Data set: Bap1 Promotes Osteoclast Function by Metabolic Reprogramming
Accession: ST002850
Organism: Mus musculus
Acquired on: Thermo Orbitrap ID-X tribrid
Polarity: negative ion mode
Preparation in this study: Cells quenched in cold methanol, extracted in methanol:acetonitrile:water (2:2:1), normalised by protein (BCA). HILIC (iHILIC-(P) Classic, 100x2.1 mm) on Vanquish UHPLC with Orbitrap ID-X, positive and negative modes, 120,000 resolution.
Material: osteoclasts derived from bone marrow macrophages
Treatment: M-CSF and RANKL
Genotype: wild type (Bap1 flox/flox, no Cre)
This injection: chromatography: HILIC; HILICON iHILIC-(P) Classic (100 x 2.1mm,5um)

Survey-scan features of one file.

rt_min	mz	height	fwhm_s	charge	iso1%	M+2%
5.11	343.209	8.8e3	12	-	-	-
5.11	540.317	7.6e3	10	-	-	-
5.11	394.077	7.1e3	9	-	-	-
5.11	373.209	5.7e3	12	-	-	-
5.11	529.276	5.6e3	12	-	-	-
5.11	194.968	5.5e3	19	-	-	-
5.11	84.009	4.2e3	26	-	-	-
5.11	120.066	3.0e3	14	-	-	-
5.11	196.029	2.7e3	7	-	-	-
5.14	322.073	1.0e4	19	-	-	-
5.14	165.034	8.1e3	9	-	-	-
5.14	261.055	6.2e3	12	-	-	-
5.14	441.212	5.7e3	12	-	-	-
5.14	454.278	2.9e3	12	-	-	-
5.17	78.960	3.5e4	7	-	-	-
5.17	264.934	3.3e4	17	-	-	-
5.17	444.210	6.3e3	12	-	-	-
5.17	496.078	5.6e3	7	-	-	-
5.17	639.217	4.3e3	9	-	-	-
5.17	110.949	2.9e3	10	-	-	-
5.19	188.962	3.0e4	20	-	-	-
5.19	470.906	2.5e4	10	-	-	-
5.19	468.944	1.2e4	9	-	-	-
5.19	356.951	1.0e4	7	-	-	-
5.19	110.993	7.6e3	14	-	-	-
5.19	212.934	5.6e3	12	-	-	-
5.19	154.992	5.4e3	15	-	-	-
5.19	312.132	3.7e3	10	-	-	-
5.19	155.071	2.8e3	20	-	-	-
5.19	111.336	2.8e3	10	-	-	-
5.19	436.893	2.8e3	7	-	-	-
5.19	110.974	2.6e3	10	-	-	-
5.22	470.910	4.1e4	10	-	-	-
5.22	110.982	3.0e4	7	-	-	-
5.22	80.963	2.7e4	15	-	-	-
5.22	244.960	2.6e4	15	-	-	-
5.22	398.180	1.4e4	10	-	-	-
5.22	110.990	1.3e4	12	-	-	-
5.22	164.038	1.2e4	12	-	-	-
5.22	110.994	1.0e4	7	-	-	-
5.22	453.951	8.7e3	9	2	56	-
5.22	110.977	6.4e3	15	-	-	-
5.22	110.980	6.2e3	10	-	-	-
5.22	80.965	6.0e3	7	-	-	-
5.22	605.934	5.1e3	10	-	-	-
5.22	148.959	5.1e3	12	-	-	-
5.22	172.941	4.7e3	12	-	-	-
5.22	288.049	4.0e3	12	-	-	-
5.22	158.925	3.7e3	10	-	-	-
5.22	471.224	3.6e3	10	-	-	-
5.22	499.229	2.7e3	12	-	-	-
5.22	441.092	2.1e3	9	-	-	-
5.25	103.004	4.2e4	9	-	-	-
5.25	110.988	3.9e4	12	-	-	-
5.25	176.056	3.1e4	10	-	-	-
5.25	110.989	2.4e4	14	-	-	-
5.25	318.076	1.9e4	10	-	-	-
5.25	398.182	1.7e4	9	-	-	-
5.25	158.046	1.7e4	9	-	-	-
5.25	146.962	1.2e4	19	-	-	-
5.25	468.946	1.2e4	14	-	-	-
5.25	78.957	1.2e4	5	-	-	-
5.25	315.203	1.0e4	15	-	-	-
5.25	96.977	1.0e4	7	-	-	-
5.25	514.917	7.3e3	12	-	-	-
5.25	78.963	4.4e3	10	-	-	-
5.25	501.305	3.7e3	12	-	-	-
5.28	370.175	2.5e4	9	-	-	-
5.28	316.532	2.2e4	10	2	38	-
5.28	510.171	1.2e4	10	-	-	-
5.28	356.953	1.1e4	12	-	-	-
5.28	605.606	8.6e3	7	3	96	-
5.28	634.073	8.4e3	10	-	-	-
5.28	454.204	7.2e3	5	-	-	-
5.28	346.056	7.2e3	5	-	-	-
5.28	196.895	6.8e3	17	-	-	-
5.28	335.092	6.7e3	19	-	-	-
5.28	132.967	6.6e3	19	-	-	-
5.28	341.998	5.7e3	10	-	-	-
5.28	283.944	5.0e3	15	-	-	-
5.28	428.262	4.3e3	26	-	-	-
5.28	442.194	3.5e3	7	-	-	-
5.28	284.941	2.8e3	15	-	-	-
5.28	129.038	2.6e3	12	-	-	-
5.28	205.160	2.5e3	14	-	-	-
5.28	427.196	2.1e3	9	-	-	-
5.31	78.960	3.5e4	12	-	-	-
5.31	159.030	1.1e4	12	-	-	-
5.31	522.259	8.3e3	9	-	-	-
5.31	622.169	6.5e3	12	-	-	-
5.31	173.981	5.7e3	20	-	-	-
5.31	210.911	4.5e3	19	-	-	-
5.31	485.185	3.5e3	12	-	-	-
5.31	156.936	3.4e3	10	-	-	-
5.31	287.186	2.8e3	10	-	-	-
5.31	126.056	2.2e3	12	-	-	-
5.34	440.185	2.2e4	10	-	-	-
5.34	412.256	6.6e3	10	-	-	-
5.34	442.267	5.0e3	14	-	-	-
5.34	430.267	4.1e3	31	-	-	-
5.34	94.983	3.7e3	9	-	-	-
5.34	110.996	3.3e3	12	-	-	-
5.34	158.082	2.8e3	7	-	-	-
5.36	357.225	3.4e4	12	-	-	-
5.36	373.191	3.1e4	10	-	-	-
5.36	439.935	2.7e4	9	2	58	-
5.36	586.917	2.5e4	10	3	94	-
5.36	586.911	1.8e4	14	3	156	-
5.36	880.884	1.6e4	7	2	58	-
5.36	428.264	1.3e4	9	-	-	-
5.36	96.977	1.3e4	9	-	-	-
5.36	880.868	1.1e4	7	2	84	-
5.36	351.070	1.0e4	9	-	-	-
5.36	383.242	9.5e3	10	-	-	-
5.36	100.986	7.0e3	10	-	-	-
5.36	143.556	5.5e3	9	-	-	-
5.36	632.319	5.3e3	14	2	82	-
5.36	512.249	3.9e3	9	-	-	-
5.36	154.947	3.5e3	9	-	-	-
5.36	101.061	2.6e3	43	-	-	-
5.36	400.112	2.3e3	7	-	-	-
5.39	329.219	6.1e4	9	-	-	-
5.39	291.049	5.3e4	9	-	-	-
5.39	400.257	4.0e4	9	1	20	-
5.39	129.019	3.5e4	10	-	-	-
5.39	179.056	3.3e4	7	-	-	-
5.39	379.198	1.9e4	9	-	-	-
5.39	185.057	1.7e4	9	-	-	-
5.39	416.251	1.3e4	10	-	-	-
5.39	85.029	1.3e4	9	-	-	-
5.39	699.382	1.2e4	9	-	-	-
5.39	386.240	1.1e4	14	-	-	-
5.39	331.072	9.8e3	9	-	-	-
5.39	643.381	8.8e3	9	-	-	-
5.39	414.247	8.4e3	12	-	-	-
5.39	407.206	7.4e3	7	-	-	-
5.39	119.035	6.6e3	12	-	-	-
5.39	234.044	5.6e3	7	-	-	-
5.39	426.273	3.7e3	32	-	-	-
5.39	125.024	3.3e3	10	-	-	-
5.39	239.140	3.1e3	10	-	-	-
5.39	470.275	2.3e3	10	-	-	-
5.39	154.087	2.1e3	10	-	-	-
5.39	311.169	1.9e3	7	-	-	-
5.39	401.198	1.8e3	10	-	-	-
5.42	373.220	2.6e4	14	-	-	-
5.42	334.072	1.2e4	7	-	-	-
5.42	643.373	6.3e3	9	-	-	-
5.42	444.245	5.5e3	12	-	-	-
5.42	499.290	4.4e3	10	-	-	-
5.42	525.269	4.1e3	7	-	-	-
5.42	141.021	2.9e3	14	-	-	-
5.45	486.028	1.5e4	10	-	-	-
5.45	611.047	8.9e3	9	-	-	-
5.45	364.092	5.5e3	9	-	-	-
5.48	106.981	5.3e4	5	-	-	-
5.48	123.998	1.0e4	17	-	-	-
5.48	736.063	9.4e3	12	-	-	-
5.48	611.039	8.1e3	9	-	-	-
5.48	173.093	6.1e3	10	-	-	-
5.48	131.091	3.0e3	15	-	-	-
5.51	124.012	2.2e4	19	-	-	-
5.51	80.965	1.3e4	14	-	-	-
5.51	249.030	1.2e4	12	-	-	-
5.51	123.999	8.9e3	10	-	-	-
5.51	249.032	7.4e3	14	-	-	-
5.51	498.238	6.0e3	10	-	-	-
5.51	521.031	5.2e3	12	-	-	-
5.51	374.224	4.4e3	15	-	-	-
5.51	123.975	4.3e3	12	-	-	-
5.51	93.973	3.7e3	15	-	-	-
5.51	273.000	3.7e3	15	-	-	-
5.51	363.098	3.3e3	10	-	-	-
5.51	124.051	3.0e3	15	-	-	-
5.53	81.953	5.5e4	12	-	-	-
5.53	625.064	2.1e4	10	-	-	-
5.53	750.077	1.8e4	10	-	-	-
5.53	444.259	1.0e4	20	-	-	-
5.53	444.256	1.0e4	10	-	-	-
5.53	69.341	8.4e3	8	-	-	-
5.53	374.037	6.8e3	12	-	-	-
5.53	128.007	6.6e3	7	-	-	-
5.53	69.342	6.4e3	8	-	-	-
5.53	276.139	4.2e3	14	-	-	-
5.53	83.232	3.5e3	8	-	-	-
5.53	80.957	3.3e3	12	-	-	-
5.53	113.061	2.9e3	19	-	-	-
5.56	91.022	4.5e4	7	-	-	-
5.56	79.957	3.0e4	15	-	-	-
5.56	250.021	1.7e4	12	-	-	-
5.56	124.017	1.6e4	19	-	-	-
5.56	124.016	1.2e4	15	-	-	-
5.56	124.001	8.4e3	12	-	-	-
5.56	123.965	8.2e3	10	-	-	-
5.56	124.022	7.5e3	8	-	-	-
5.56	124.021	7.1e3	8	-	-	-
5.56	124.020	6.7e3	14	-	-	-
5.56	123.994	6.6e3	14	-	-	-
5.56	407.911	6.0e3	12	-	-	-
5.56	408.161	5.9e3	10	-	-	-
5.56	124.422	4.7e3	15	-	-	-
5.56	124.049	4.5e3	17	-	-	-
5.56	123.974	4.3e3	14	-	-	-
5.56	503.045	4.2e3	12	-	-	-
5.56	260.108	3.7e3	10	-	-	-
5.56	123.595	3.7e3	14	-	-	-
5.56	123.991	3.3e3	14	-	-	-
5.56	69.341	3.2e3	10	-	-	-
5.56	123.985	3.2e3	10	-	-	-
5.56	544.887	3.0e3	8	-	-	-
5.56	108.977	2.4e3	12	-	-	-
5.59	125.004	5.9e4	12	1	7	27
5.59	116.929	3.6e4	15	-	-	-
5.59	124.013	2.5e4	20	-	-	-
5.59	124.013	2.3e4	17	-	-	-
5.59	124.014	1.5e4	15	-	-	-
5.59	874.087	9.0e3	12	1	30	-
5.59	488.274	2.3e3	10	-	-	-
5.62	134.894	5.2e4	10	-	-	-
5.62	271.004	3.0e4	19	-	-	-
5.62	164.000	8.3e3	24	-	-	-
5.62	171.041	6.0e3	10	-	-	-
5.62	470.229	5.6e3	12	-	-	-
5.62	511.257	4.8e3	19	-	-	-
5.62	497.240	4.2e3	7	-	-	-
5.62	118.053	4.0e3	8	-	-	-
5.65	345.214	3.0e4	15	1	20	-
5.65	721.095	3.0e4	8	-	-	-
5.65	721.102	2.6e4	7	-	-	-
5.65	136.892	1.4e4	8	-	-	-
5.65	387.200	7.9e3	14	-	-	-
5.65	135.895	5.0e3	7	-	-	-
5.65	118.053	4.7e3	12	-	-	-
5.68	596.084	5.7e4	8	1	13	-
5.68	304.071	2.5e4	10	-	-	-
5.68	114.936	1.4e4	57	-	-	-
5.68	284.268	1.4e4	15	-	-	-
5.68	372.165	1.1e4	10	2	25	-
5.68	308.099	7.6e3	15	-	-	-
5.68	493.053	7.4e3	9	-	-	-
5.68	400.231	7.3e3	22	-	-	-
5.68	335.096	6.6e3	17	-	-	-
5.68	269.212	6.0e3	19	-	-	-
5.68	122.025	5.8e3	24	-	-	-
5.68	397.188	5.3e3	9	-	-	-
5.68	286.061	5.2e3	14	-	-	-
5.68	440.264	4.9e3	12	-	-	-
5.68	99.926	4.6e3	20	-	-	-
5.68	239.140	3.7e3	15	-	-	-
5.68	117.929	3.7e3	8	-	-	-
5.68	117.046	3.0e3	14	-	-	-
5.68	349.188	2.9e3	10	-	-	-
5.68	468.225	2.8e3	12	-	-	-
5.68	111.009	2.0e3	27	-	-	-
5.70	147.030	3.9e4	7	-	-	-
5.70	130.087	3.8e4	24	-	-	-
5.70	161.045	3.2e4	19	-	-	-
5.70	101.024	3.1e4	15	-	-	-
5.70	134.047	3.0e4	31	1	10	-
5.70	74.025	2.5e4	34	-	-	-
5.70	113.024	2.5e4	14	-	-	-
5.70	71.014	2.2e4	10	-	-	-
5.70	329.194	2.2e4	9	-	-	-
5.70	258.183	2.0e4	12	-	-	-
5.70	145.051	1.9e4	12	-	-	-
5.70	818.137	1.9e4	7	-	-	-
5.70	227.202	1.2e4	15	-	-	-
5.70	286.189	1.1e4	10	-	-	-
5.70	86.515	1.1e4	12	-	-	-
5.70	86.514	9.7e3	10	-	-	-
5.70	152.002	8.7e3	9	-	-	-
5.70	217.030	8.1e3	10	-	-	-
5.70	222.062	7.8e3	9	-	-	-
5.70	207.990	7.0e3	14	-	-	-
5.70	466.279	6.4e3	9	-	-	-
5.70	253.218	6.3e3	14	-	-	-
5.70	270.813	5.6e3	29	-	-	-
5.70	185.082	5.1e3	10	-	-	-
5.70	487.289	4.8e3	10	-	-	-
5.70	120.057	3.7e3	24	-	-	-
5.70	84.009	3.7e3	27	-	-	-
5.70	369.225	3.6e3	10	-	-	-
5.70	133.052	3.1e3	12	-	-	-
5.70	160.061	3.0e3	12	-	-	-
5.70	238.109	3.0e3	7	-	-	-
5.70	225.999	2.9e3	12	-	-	-
5.70	78.957	2.8e3	9	-	-	-
5.73	526.120	3.7e4	9	-	-	-
5.73	372.225	3.2e4	12	1	19	-
5.73	143.035	2.8e4	12	-	-	-
5.73	215.033	2.4e4	10	-	-	-
5.73	368.037	1.9e4	10	-	-	-
5.73	414.247	1.5e4	12	-	-	-
5.73	242.052	1.5e4	9	-	-	-
5.73	458.048	1.4e4	9	-	-	-
5.73	401.215	1.3e4	9	-	-	-
5.73	250.039	1.2e4	10	-	-	-
5.73	96.977	1.2e4	14	-	-	-
5.73	119.035	1.2e4	10	-	-	-
5.73	131.035	1.1e4	32	-	-	-
5.73	132.030	9.3e3	10	-	-	-
5.73	279.233	8.2e3	17	-	-	-
5.73	373.209	8.1e3	9	-	-	-
5.73	346.079	7.8e3	9	-	-	-
5.73	301.188	7.4e3	9	-	-	-
5.73	239.077	7.4e3	7	-	-	-
5.73	194.906	7.0e3	14	-	-	-
5.73	92.022	6.3e3	42	-	-	-
5.73	169.098	5.1e3	27	-	-	-
5.73	155.046	4.7e3	26	-	-	-
5.73	424.034	4.4e3	7	-	-	-
5.73	136.077	3.9e3	10	-	-	-
5.73	158.082	3.8e3	31	-	-	-
5.73	138.031	3.4e3	61	-	-	-
5.73	154.087	3.3e3	26	-	-	-
5.73	246.017	3.3e3	10	-	-	-
5.73	236.106	2.8e3	15	-	-	-
5.73	442.268	2.6e3	12	-	-	-
5.73	110.036	2.5e3	56	-	-	-
5.73	270.102	2.4e3	7	-	-	-
5.73	118.030	2.4e3	10	-	-	-
5.73	68.996	2.0e3	29	-	-	-
5.76	343.210	6.1e4	9	1	14	-
5.76	166.054	3.8e4	17	-	-	-
5.76	83.025	3.1e4	34	-	-	-
5.76	293.176	2.6e4	15	1	18	-
5.76	130.051	2.6e4	10	-	-	-
5.76	80.965	1.8e4	53	-	-	-
5.76	416.251	1.4e4	12	1	23	-
5.76	281.249	1.3e4	62	-	-	-
5.76	347.175	9.4e3	7	-	-	-
5.76	100.986	9.2e3	14	-	-	-
5.76	449.109	9.0e3	7	-	-	-
5.76	237.125	8.9e3	14	-	-	-
5.76	164.072	8.4e3	12	-	-	-
5.76	145.014	8.1e3	15	-	-	-
5.76	109.041	5.5e3	24	-	-	-
5.76	136.040	5.4e3	61	-	-	-
5.76	74.991	5.3e3	34	-	-	-
5.76	511.300	5.3e3	7	-	-	-
5.76	172.025	5.1e3	9	-	-	-
5.76	125.036	4.9e3	48	-	-	-
5.76	205.160	4.5e3	15	-	-	-
5.76	143.071	4.2e3	14	-	-	-
5.76	175.025	4.1e3	7	-	-	-
5.76	428.252	3.9e3	9	-	-	-
5.76	295.094	3.9e3	12	-	-	-
5.76	164.035	3.9e3	19	-	-	-
5.76	341.219	3.6e3	7	-	-	-
5.76	150.056	3.5e3	12	-	-	-
5.76	221.155	3.3e3	14	-	-	-
5.76	485.284	2.7e3	9	-	-	-
5.76	174.986	2.3e3	9	-	-	-
5.76	282.085	2.3e3	10	-	-	-
5.76	202.079	1.7e3	12	-	-	-
5.79	315.204	5.7e4	9	1	13	-
5.79	386.241	4.8e4	10	1	22	-
5.79	91.030	2.2e4	33	-	-	-
5.79	473.273	1.4e4	10	-	-	-
5.79	867.922	8.7e3	7	-	-	-
5.79	309.109	7.8e3	9	-	-	-
5.79	601.332	6.8e3	9	-	-	-
5.79	173.003	5.5e3	7	-	-	-
5.79	77.014	3.9e3	27	-	-	-
5.82	431.091	3.0e4	7	-	-	-
5.82	493.109	1.8e4	7	-	-	-
5.82	125.900	1.6e4	61	-	-	-
5.82	146.042	1.3e4	5	-	-	-
5.82	430.242	6.6e3	10	-	-	-
5.82	126.031	4.6e3	63	-	-	-
5.82	132.868	3.5e3	22	-	-	-
5.85	168.028	3.3e4	10	-	-	-
5.85	272.089	2.8e4	10	1	15	-
5.85	307.074	2.3e4	7	-	-	-
5.85	613.163	1.9e4	7	-	-	-
5.85	188.056	1.8e4	8	-	-	-
5.85	328.059	1.5e4	7	-	-	-
5.85	315.081	1.3e4	7	-	-	-
5.85	288.066	1.0e4	8	-	-	-
5.85	271.061	9.8e3	8	-	-	-
5.85	457.278	7.0e3	24	-	-	-
5.85	146.058	5.6e3	8	-	-	-
5.85	293.099	5.2e3	12	-	-	-
5.85	153.532	4.9e3	8	-	-	-
5.85	76.519	4.9e3	12	-	-	-
5.85	157.051	3.7e3	31	-	-	-
5.85	146.034	3.3e3	14	-	-	-
5.85	212.835	3.1e3	29	-	-	-
5.85	544.311	3.1e3	10	-	-	-
5.85	151.051	2.7e3	49	-	-	-
5.87	148.050	3.7e4	12	-	-	-
5.87	275.089	2.3e4	12	-	-	-
5.87	147.043	1.6e4	12	-	-	-
5.87	166.039	5.8e3	12	-	-	-
5.87	76.520	4.7e3	8	-	-	-
5.87	305.018	3.7e3	10	-	-	-
5.87	145.041	1.9e3	15	-	-	-
5.90	146.050	2.5e4	12	-	-	-
5.90	563.182	2.1e4	7	-	-	-
5.90	563.175	9.9e3	12	-	-	-
